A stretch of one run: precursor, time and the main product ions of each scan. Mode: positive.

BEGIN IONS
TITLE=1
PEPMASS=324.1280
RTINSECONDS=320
121.0650 37
124.0395 27
129.0724 17
141.0705 75
142.0771 19
145.0650 22
146.0256 17
153.0666 15
153.0739 16
154.0786 76
155.0857 57
156.0923 15
165.0692 21
167.0848 21
169.0660 24
169.1026 72
170.0716 14
170.1080 17
178.0777 17
179.0872 39
182.0724 45
183.0817 52
192.0955 19
197.0975 100
198.1067 29
207.0806 13
225.0931 38
235.1131 16
END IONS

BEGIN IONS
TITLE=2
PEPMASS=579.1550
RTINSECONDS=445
123.0435 43
147.0440 10
151.0379 43
169.0490 18
350.0729 7
351.0828 8
377.0627 45
378.0674 9
389.1008 29
391.0798 8
395.0739 15
410.0977 7
413.1011 10
427.1184 7
428.1141 7
441.0930 9
455.1103 20
459.1040 18
469.0910 7
473.1207 35
483.1074 16
487.0995 31
488.1016 9
501.1159 100
502.1190 28
515.1310 8
519.1271 17
520.1359 8
END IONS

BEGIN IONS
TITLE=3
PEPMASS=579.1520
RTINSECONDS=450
123.0437 100
124.0483 12
141.0544 11
151.0384 84
155.0699 18
169.0491 43
183.0647 26
193.0481 27
350.0764 27
351.0833 22
369.0955 28
377.0636 67
378.0685 16
395.0739 20
441.0941 23
455.1082 29
456.1108 12
459.1048 13
469.0891 12
473.1202 13
483.1058 32
484.1111 13
487.0999 12
501.1159 69
502.1200 19
561.1381 30
562.1422 10
579.1496 15
END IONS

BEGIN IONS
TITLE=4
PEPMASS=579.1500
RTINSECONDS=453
122.0315 12
123.0434 45
124.0519 14
130.0663 16
151.0374 71
151.0443 30
169.0508 69
183.0691 24
193.0524 18
242.0601 12
349.0750 18
360.0643 14
369.0943 20
377.0680 68
378.0646 30
395.0770 29
396.0853 12
431.1150 15
441.1010 61
455.1167 38
456.1143 12
459.1134 20
469.0938 23
473.1289 17
483.1116 31
487.1006 22
501.1183 100
502.1253 36
END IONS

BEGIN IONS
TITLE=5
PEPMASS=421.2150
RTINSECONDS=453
188.0729 1
198.1299 10
199.1327 2
205.0995 2
256.1360 2
307.1474 7
308.1504 1
319.1469 1
321.1632 9
322.1655 2
335.1422 4
336.1465 1
353.1534 100
353.3171 3
354.1562 24
355.1582 4
365.1531 10
366.1574 2
375.2096 2
377.2248 2
403.2059 2
421.2166 60
END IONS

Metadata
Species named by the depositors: Fungi
Instrument: Xevo G2-S QTof
Preparation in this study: Solid culture extracted with ethyl acetate, cleaned by C18 solid phase extraction; reverse phase C18 LC, Xevo G2-S QTof, ESI positive.
Study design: Fungal isolates from the Brazilian Amazon, obtained from different sources, were cultured on solid medium and extracted for untargeted metabolomics. Each isolate is profiled once, so the design is a survey without defined comparison groups.
This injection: medium: solid medium; method: Xevo G2-S QTof, ESI positive, reverse phase C18; extract: ethyl acetate (100%); material: fungal culture
Title: Fungi from Brazilian amazon - MMSRG
Keywords: Brazilian amazon
